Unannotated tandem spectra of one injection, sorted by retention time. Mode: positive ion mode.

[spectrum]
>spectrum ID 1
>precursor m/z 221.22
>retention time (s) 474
#Mass	Relative
221.22	100
202.05	58
196.65	33
196.57	12
73.58	11
196.73	8
83.00	7
87.40	6
196.52	4
183.45	4
57.35	3
146.90	3
62.95	3
114.06	2

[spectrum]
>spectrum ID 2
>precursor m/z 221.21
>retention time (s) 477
#Mass	Relative
221.21	100
202.05	55
196.65	32
73.58	14
196.57	11
196.73	10
87.40	6
83.00	5
89.53	3
183.38	3
176.55	3
138.12	2
153.17	2

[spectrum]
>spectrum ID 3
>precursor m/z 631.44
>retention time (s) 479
#Mass	Relative
221.20	100
202.05	53
294.29	34
196.65	31
294.32	21
332.01	17
202.13	14
201.97	13
196.73	11
196.57	11
202.03	10
196.60	8
561.70	6
559.77	4

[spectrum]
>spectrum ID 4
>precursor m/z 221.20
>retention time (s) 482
#Mass	Relative
221.20	100
202.05	58
196.65	32
202.13	17
201.96	15
73.57	14
196.57	12
196.73	9
196.60	8
87.40	7
83.00	6
196.70	6
87.38	4
221.23	4
221.17	4
73.58	4
73.72	4
196.52	3
164.15	3
70.20	3
151.96	3
173.40	3

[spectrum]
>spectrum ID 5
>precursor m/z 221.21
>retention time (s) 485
#Mass	Relative
221.21	100
202.05	57
196.65	32
73.57	12
196.57	10
196.73	9
87.40	5
83.00	5
70.77	3
176.18	3
109.22	3
121.53	2
209.14	2

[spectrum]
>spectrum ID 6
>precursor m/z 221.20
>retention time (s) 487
#Mass	Relative
221.20	100
202.05	56
196.65	32
202.13	15
201.97	13
73.57	12
196.73	10
196.57	9
196.60	8
87.40	8
73.57	7
196.70	7
221.17	6
83.00	5
221.22	4
87.43	3
196.75	3
171.29	3
183.44	3
129.34	3
85.37	2
148.94	2

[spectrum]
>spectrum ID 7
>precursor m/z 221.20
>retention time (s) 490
#Mass	Relative
221.20	100
202.05	57
196.65	33
73.58	17
201.97	16
196.57	10
196.73	10
87.40	7
83.00	6
75.65	4
183.44	3
61.56	3
206.29	3
132.10	2

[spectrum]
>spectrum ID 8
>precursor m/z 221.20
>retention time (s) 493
#Mass	Relative
221.20	100
202.05	58
196.65	32
196.57	11
73.58	10
196.73	9
87.40	7
83.00	6
140.42	3
97.15	3
194.84	3
89.89	2
206.78	2

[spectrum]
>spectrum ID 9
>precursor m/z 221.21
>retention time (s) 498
#Mass	Relative
221.22	100
202.05	58
196.65	33
201.96	16
202.13	16
73.57	15
196.73	10
196.57	9
196.60	7
87.40	7
83.00	5
73.58	4
87.38	4
196.55	4
73.57	3
183.44	3
87.41	3
221.36	3
81.79	3
124.44	3
52.65	3
208.18	3

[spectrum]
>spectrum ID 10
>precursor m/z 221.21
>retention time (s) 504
#Mass	Relative
221.21	100
202.05	55
196.65	34
201.97	15
202.14	15
73.58	11
196.73	10
196.57	8
87.40	7
83.00	5
183.45	4
191.63	3
167.01	3
91.57	3
114.05	3
180.65	3
215.82	2
214.91	2

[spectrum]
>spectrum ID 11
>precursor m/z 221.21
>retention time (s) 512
#Mass	Relative
221.21	100
202.05	58
196.65	31
202.14	14
201.97	14
73.58	13
196.57	9
196.73	9
196.60	9
83.00	6
87.40	6
196.70	5
196.62	4
202.03	4
196.55	4
202.08	4
221.17	3
89.88	3
202.22	3
183.47	3
87.39	3
221.24	3

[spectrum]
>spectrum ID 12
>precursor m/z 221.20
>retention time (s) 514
#Mass	Relative
221.20	100
202.05	56
196.65	32
202.13	14
201.97	14
73.58	14
196.57	10
196.73	10
196.60	9
73.58	9
87.40	7
196.70	6
83.00	5
183.47	4
221.23	4
202.02	3
196.68	3
87.38	3
87.43	3
60.03	3
60.27	3
111.51	3

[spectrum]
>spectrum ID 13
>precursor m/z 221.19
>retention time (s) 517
#Mass	Relative
221.20	100
202.05	57
196.65	32
201.97	17
202.14	15
73.58	13
196.57	10
196.73	9
73.59	9
196.60	7
83.00	7
196.70	5
87.40	5
196.52	3
183.47	3
87.42	3
201.70	3
172.09	3
125.28	3
166.15	3
196.62	2
53.16	2

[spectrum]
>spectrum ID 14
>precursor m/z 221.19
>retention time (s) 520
#Mass	Relative
221.19	100
202.05	56
196.66	34
201.97	18
202.14	17
73.58	14
196.74	11
196.58	11
196.61	10
87.40	8
196.71	6
83.00	6
87.43	4
196.56	4
183.47	3
202.22	3
87.39	3
78.08	3
62.73	3
71.79	3
115.53	3
183.71	3

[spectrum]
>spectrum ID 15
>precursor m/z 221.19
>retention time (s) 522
#Mass	Relative
221.19	100
202.05	57
196.66	33
196.74	9
73.58	9
196.58	8
87.40	8
83.00	5
183.47	3
132.48	3
202.41	3
156.44	3
133.85	2
213.25	2
89.91	2
71.10	2

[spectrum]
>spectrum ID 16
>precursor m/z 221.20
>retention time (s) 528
#Mass	Relative
221.20	100
202.05	57
196.65	34
73.58	17
202.13	15
201.97	13
196.73	9
196.57	9
87.40	8
202.07	7
196.60	7
196.70	6
83.00	5
87.43	3
202.80	3
82.74	3
175.96	3
183.25	3
57.67	3
187.38	3
196.67	3
67.06	3

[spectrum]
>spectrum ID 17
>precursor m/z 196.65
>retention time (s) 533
#Mass	Relative
196.65	100
55.30	53
196.57	34
73.57	33
196.73	31
73.58	26
87.40	25
196.61	23
196.70	18
83.00	13
87.43	11
196.69	11
196.52	11
87.38	10
183.40	10
105.54	9
188.90	9
64.71	8
183.10	8
70.00	8
136.08	7
103.95	7

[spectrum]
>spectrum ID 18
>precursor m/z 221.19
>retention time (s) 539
#Mass	Relative
221.20	100
202.05	57
196.65	32
73.58	11
196.73	10
196.57	9
87.40	6
83.00	4
183.40	3
89.91	3
169.11	3
183.04	3
198.20	3
144.52	3
50.91	2
53.95	2
170.91	2
68.03	2
124.86	2
124.06	2
99.07	2

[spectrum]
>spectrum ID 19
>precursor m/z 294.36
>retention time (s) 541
#Mass	Relative
221.21	100
202.05	58
294.34	48
196.66	32
73.59	15
196.57	11
196.74	11
83.00	6
87.40	6

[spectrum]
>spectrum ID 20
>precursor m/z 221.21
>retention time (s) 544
#Mass	Relative
221.20	100
202.06	57
196.65	32
202.14	16
196.57	11
73.58	10
196.73	8
87.40	6
83.00	6
196.99	3
115.19	3
192.03	3
116.11	3
66.56	3
138.02	2
89.89	2
72.00	2

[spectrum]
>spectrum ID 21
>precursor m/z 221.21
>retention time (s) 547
#Mass	Relative
221.20	100
202.06	59
196.66	32
201.97	17
73.58	17
202.14	16
196.58	11
196.73	10
196.61	7
83.00	7
87.40	7
196.71	7
183.48	4
202.23	4
87.38	4
196.79	3
202.41	3
140.45	3
87.43	3
128.48	3
167.16	3
157.71	3

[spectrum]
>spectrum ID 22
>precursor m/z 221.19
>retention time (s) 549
#Mass	Relative
221.18	100
202.05	56
196.66	34
73.59	17
201.97	16
202.14	14
196.58	11
196.74	10
87.40	7
183.48	4
83.00	4
221.23	3
106.00	3
89.74	3
123.86	3

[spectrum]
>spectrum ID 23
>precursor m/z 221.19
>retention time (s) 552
#Mass	Relative
221.19	100
202.06	56
196.66	32
202.14	15
201.97	15
73.58	12
196.58	11
196.74	10
73.59	9
196.61	7
196.71	6
87.40	6
202.03	6
83.00	5
87.38	5
202.08	5
183.49	3
156.25	3
118.87	3
182.84	3
202.01	3
154.94	3

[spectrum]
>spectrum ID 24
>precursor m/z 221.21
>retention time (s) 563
#Mass	Relative
221.22	100
202.06	57
196.66	33
201.98	15
202.14	14
73.58	12
196.74	12
196.58	8
196.71	8
73.59	7
196.61	7
87.40	7
83.00	6
196.56	5
183.42	4
196.79	3
221.25	3
127.65	3
183.49	3
196.53	3
53.20	3
187.27	3

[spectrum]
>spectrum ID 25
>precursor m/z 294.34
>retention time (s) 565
#Mass	Relative
221.22	100
202.06	56
294.33	43
196.66	33
201.97	16
202.14	14
73.58	12
196.74	9
196.58	9
196.61	8
87.40	7
83.00	5
196.70	5
196.55	5
294.38	5

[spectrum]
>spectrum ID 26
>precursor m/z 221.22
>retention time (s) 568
#Mass	Relative
221.22	100
202.06	57
196.65	33
73.59	18
202.14	15
196.57	11
196.73	11
87.40	6
83.01	5
206.95	4
183.49	4
50.78	3
112.49	3
79.58	3
103.16	2

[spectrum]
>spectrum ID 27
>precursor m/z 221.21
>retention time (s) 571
#Mass	Relative
221.22	100
202.06	57
196.66	32
73.58	16
201.97	16
202.14	15
196.58	11
196.74	10
196.61	9
196.70	8
87.40	7
83.01	6
201.89	4
87.43	3
196.53	3
140.51	3
83.79	3
215.99	3
153.76	3
165.66	3
69.48	3
86.01	3

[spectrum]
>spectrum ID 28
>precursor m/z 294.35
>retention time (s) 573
#Mass	Relative
221.20	100
202.06	56
294.33	43
196.66	34
201.97	17
202.14	16
73.58	14
196.74	10
196.58	10
196.61	9
83.00	7
87.40	7

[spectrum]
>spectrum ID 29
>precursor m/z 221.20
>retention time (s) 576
#Mass	Relative
221.20	100
202.06	57
196.66	32
202.14	16
73.59	16
196.74	11
196.58	10
83.01	7
87.40	6
183.50	4
115.05	3
187.76	3
73.02	3
88.96	2
159.03	2
62.03	2

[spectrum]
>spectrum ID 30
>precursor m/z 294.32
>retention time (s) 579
#Mass	Relative
221.21	100
202.06	57
294.34	49
196.66	32
73.59	17
201.98	16
202.14	14
196.74	10
196.61	9
196.57	8
87.40	7
83.01	6
196.70	6
202.03	4

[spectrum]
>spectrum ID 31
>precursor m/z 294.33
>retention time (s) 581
#Mass	Relative
221.20	100
202.06	55
294.33	50
196.66	34
202.14	17
73.58	15
201.98	15
196.74	9
196.58	9
196.61	8
202.04	8
196.70	7
87.40	7
83.00	6
196.69	5
294.37	4

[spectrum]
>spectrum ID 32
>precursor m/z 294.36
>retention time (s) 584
#Mass	Relative
221.21	100
202.06	58
294.35	48
196.66	33
73.59	15
196.58	9
196.74	9
87.40	7
83.00	7

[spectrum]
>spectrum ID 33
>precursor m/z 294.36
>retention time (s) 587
#Mass	Relative
221.21	100
202.06	54
294.33	46
196.65	31
201.98	16
73.58	13
196.73	10
196.57	10
87.40	7
83.01	6

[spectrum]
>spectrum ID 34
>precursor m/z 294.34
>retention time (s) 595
#Mass	Relative
221.20	100
202.06	56
294.34	43
196.65	32
201.98	16
202.15	15
294.37	15
196.74	12
196.57	10
196.61	8
83.01	6
87.40	6
202.04	5
87.43	5
202.09	4
196.67	4
196.70	4

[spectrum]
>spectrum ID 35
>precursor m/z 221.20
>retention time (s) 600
#Mass	Relative
221.20	100
202.06	58
196.66	32
201.98	16
202.14	14
73.59	13
196.61	10
196.58	10
196.74	9
73.59	7
196.71	7
221.22	6
87.40	6
83.01	5
188.54	3
87.43	3
183.48	3
196.53	3
196.75	3
196.56	3
70.97	3
173.35	3

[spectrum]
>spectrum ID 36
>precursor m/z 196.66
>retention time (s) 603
#Mass	Relative
196.66	100
55.30	45
73.59	40
196.74	30
196.57	28
196.61	23
87.40	18
83.00	15
73.59	14
196.70	13
196.63	11
87.38	9
89.92	9
182.70	9
196.53	9
135.69	8
196.75	8
94.59	8
112.99	7
97.98	7
65.96	6

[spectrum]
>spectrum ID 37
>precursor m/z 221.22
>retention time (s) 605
#Mass	Relative
221.22	100
202.06	56
196.66	33
201.98	17
202.15	16
73.58	12
196.61	10
196.74	10
196.58	10
73.59	9
196.71	6
87.40	6
83.01	6
183.55	4
196.56	4
202.08	3
84.85	3
196.69	3
154.85	3
147.72	3
94.03	3
149.90	3

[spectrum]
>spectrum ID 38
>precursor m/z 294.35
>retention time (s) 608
#Mass	Relative
221.20	100
202.06	57
294.34	47
196.66	31
73.59	16
201.98	16
202.15	15
196.74	11
196.58	10
196.61	9
196.71	6
87.40	5
83.01	4

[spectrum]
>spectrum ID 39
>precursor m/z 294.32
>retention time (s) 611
#Mass	Relative
221.21	100
202.06	57
294.35	50
196.66	31
201.98	17
73.59	16
196.58	11
196.74	9
83.00	6
87.40	6

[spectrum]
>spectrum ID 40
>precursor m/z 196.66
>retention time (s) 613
#Mass	Relative
196.66	100
55.30	54
73.58	42
196.58	29
196.61	26
87.41	23
196.74	23
73.59	22
196.71	19
83.00	17
196.53	10
196.76	9
146.84	9
156.56	8
89.96	8
154.74	8
167.54	8
171.65	8
112.75	7
58.04	7
69.07	7
60.98	7

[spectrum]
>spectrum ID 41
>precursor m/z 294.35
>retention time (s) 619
#Mass	Relative
221.20	100
202.06	55
294.35	49
196.66	34
73.59	17
196.58	11
196.74	9
87.40	7
83.01	6

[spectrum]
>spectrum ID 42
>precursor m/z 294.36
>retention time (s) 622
#Mass	Relative
221.21	100
202.06	58
294.35	48
196.66	30
202.15	16
73.59	16
196.74	10
83.00	6
87.40	5

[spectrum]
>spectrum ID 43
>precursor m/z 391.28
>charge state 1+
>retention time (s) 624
#Mass	Relative
221.21	100
202.06	56
294.29	42
196.66	32
332.02	18
149.02	17
201.97	16
202.14	13
196.58	10
196.74	10
196.61	8
196.71	7
294.24	6
196.56	4
359.65	4
294.35	4
312.20	4

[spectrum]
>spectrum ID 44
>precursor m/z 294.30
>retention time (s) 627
#Mass	Relative
221.22	100
202.06	56
294.35	45
196.66	33
196.58	11
196.74	10
83.00	7
87.40	6

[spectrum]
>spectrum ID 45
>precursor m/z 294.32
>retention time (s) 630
#Mass	Relative
221.22	100
202.06	57
294.35	43
196.66	32
202.14	17
201.97	16
196.74	11
196.58	10
196.61	8
87.40	7
83.00	6
196.63	5
196.71	5
196.68	4

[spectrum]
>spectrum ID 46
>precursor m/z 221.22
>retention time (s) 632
#Mass	Relative
221.22	100
202.06	57
196.66	31
202.14	16
73.59	16
201.97	16
196.58	10
196.74	9
196.61	9
87.40	6
83.01	6
196.71	5
87.38	4
183.55	3
79.59	3
201.70	3
104.16	3
139.90	3
128.85	3
72.51	2
59.20	2
161.84	2

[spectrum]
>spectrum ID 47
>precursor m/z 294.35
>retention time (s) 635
#Mass	Relative
221.23	100
202.06	58
294.36	47
196.66	32
73.59	16
201.97	15
202.14	15
196.58	10
196.74	9
83.01	6
87.40	6
294.44	5
294.30	5

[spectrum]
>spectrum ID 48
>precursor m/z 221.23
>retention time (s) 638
#Mass	Relative
221.23	100
202.06	57
196.66	33
73.59	17
202.14	14
201.97	12
196.74	10
196.58	10
196.61	9
87.40	8
196.71	8
83.01	6
87.43	4
221.18	3
87.38	3
73.58	3
87.42	3
196.53	3
135.69	3
107.94	3
65.97	3
159.02	3

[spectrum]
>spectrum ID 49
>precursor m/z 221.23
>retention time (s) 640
#Mass	Relative
221.23	100
202.06	58
196.65	33
73.59	18
202.14	16
201.97	16
196.73	11
196.57	10
196.60	8
83.01	6
196.70	6
87.40	6
87.43	4
89.91	3
202.08	3
73.60	3
196.69	3
87.39	3
73.59	3
141.73	3
126.65	3
99.15	3

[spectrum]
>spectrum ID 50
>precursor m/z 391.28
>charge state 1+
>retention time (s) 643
#Mass	Relative
221.23	100
202.06	56
294.33	46
196.66	31
332.05	17
201.97	16
202.14	16
149.02	11
196.74	11
294.37	10
196.58	9
196.61	9
294.29	8
196.71	6
196.68	5
364.46	4

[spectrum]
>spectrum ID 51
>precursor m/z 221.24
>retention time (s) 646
#Mass	Relative
221.23	100
202.05	56
196.66	32
73.59	17
202.14	16
201.97	15
196.74	11
196.58	9
196.61	9
196.71	8
87.40	7
83.01	5
196.75	4
183.44	4
87.38	3
87.42	3
202.02	3
196.82	3
129.25	3
221.19	3
100.02	3
183.50	3

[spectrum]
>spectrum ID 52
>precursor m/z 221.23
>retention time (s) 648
#Mass	Relative
221.24	100
202.06	57
196.66	33
201.97	16
73.59	13
196.74	10
196.58	9
83.01	7
87.40	6
90.37	3
153.17	2
116.97	2
124.19	2
136.72	2

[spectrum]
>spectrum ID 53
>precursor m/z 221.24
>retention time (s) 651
#Mass	Relative
221.24	100
202.06	56
196.66	30
202.14	15
73.58	15
201.97	14
196.57	11
196.74	9
87.40	7
83.01	6
129.27	3
128.94	2
205.76	2

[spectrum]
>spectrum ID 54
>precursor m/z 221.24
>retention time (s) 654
#Mass	Relative
221.24	100
202.06	58
196.66	31
73.59	16
201.97	15
202.14	14
196.74	12
196.58	10
196.61	9
87.40	7
221.22	7
83.01	5
196.71	5
73.59	5
202.03	4
183.49	4
202.22	4
87.38	3
183.42	3
216.19	3
100.64	3
53.14	3

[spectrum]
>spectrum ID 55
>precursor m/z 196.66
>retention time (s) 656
#Mass	Relative
196.66	100
55.31	51
73.59	43
196.74	32
196.58	27
196.61	25
87.40	22
196.71	17
83.01	16
73.59	14
196.64	13
183.42	13
183.49	12
196.56	11
117.94	9
87.38	9
100.40	8
102.39	8
93.08	8
119.96	7
92.97	7
116.04	7

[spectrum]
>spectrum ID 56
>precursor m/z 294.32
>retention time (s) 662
#Mass	Relative
221.23	100
202.06	58
294.33	45
196.65	34
201.97	16
202.14	15
73.58	14
196.57	11
196.61	9
196.73	9
294.30	8
87.40	7
83.01	6
196.70	5
73.58	5

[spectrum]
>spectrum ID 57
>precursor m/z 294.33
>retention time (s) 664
#Mass	Relative
221.23	100
202.05	56
294.32	49
196.66	32
73.58	18
201.97	18
202.14	16
196.74	11
196.58	10
87.40	9
83.01	5
196.61	4

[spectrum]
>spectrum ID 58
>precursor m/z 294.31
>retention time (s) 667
#Mass	Relative
221.24	100
202.06	59
294.32	49
196.66	33
73.58	16
201.97	15
202.14	15
196.58	11
196.74	9
196.61	9
87.40	7
83.00	6
196.71	6

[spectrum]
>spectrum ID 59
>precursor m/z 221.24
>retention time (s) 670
#Mass	Relative
221.24	100
202.06	57
196.66	32
201.97	16
73.59	11
196.74	10
196.58	10
87.40	8
83.00	5
183.43	3
140.37	3
123.72	3
130.07	3
92.89	2

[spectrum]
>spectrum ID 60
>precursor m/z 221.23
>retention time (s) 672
#Mass	Relative
221.23	100
202.06	58
196.66	34
73.59	18
202.14	16
201.97	13
196.74	10
196.58	10
196.61	8
87.40	7
83.01	6
221.25	6
196.71	5
196.76	5
202.08	3
131.93	3
87.38	3
183.51	3
183.29	3
88.27	3
73.61	2
90.75	2

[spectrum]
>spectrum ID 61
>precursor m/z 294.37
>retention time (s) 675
#Mass	Relative
221.24	100
202.06	57
294.38	42
196.66	33
202.14	16
201.97	15
73.60	14
196.61	9
196.74	9
196.58	8
87.40	6
196.70	6
83.01	5

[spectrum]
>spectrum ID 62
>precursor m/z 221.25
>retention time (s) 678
#Mass	Relative
221.24	100
202.06	55
196.66	33
73.59	14
196.57	10
196.74	10
87.40	7
83.01	6
182.72	3
95.82	3
75.31	3
202.41	3
139.89	2

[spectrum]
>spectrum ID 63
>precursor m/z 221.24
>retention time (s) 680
#Mass	Relative
221.24	100
202.06	56
196.66	33
73.58	17
201.98	16
202.15	16
196.74	9
196.58	9
87.41	7
83.01	6
183.52	4
87.38	3
89.86	3
200.96	3
131.62	3
154.13	3
209.68	3
148.10	2
64.03	2

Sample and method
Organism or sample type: Streptomyces sp.
Study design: Mass spectrometry data of legonoxamine A, a hydroxamate siderophore from Streptomyces sp. MA37, deposited for GNPS.
Strain: MA37
Method: HR-ESI-MS
Material: legonoxamine A (hydroxamate siderophore)
Project: Legonoxamine A siderophore
MassIVE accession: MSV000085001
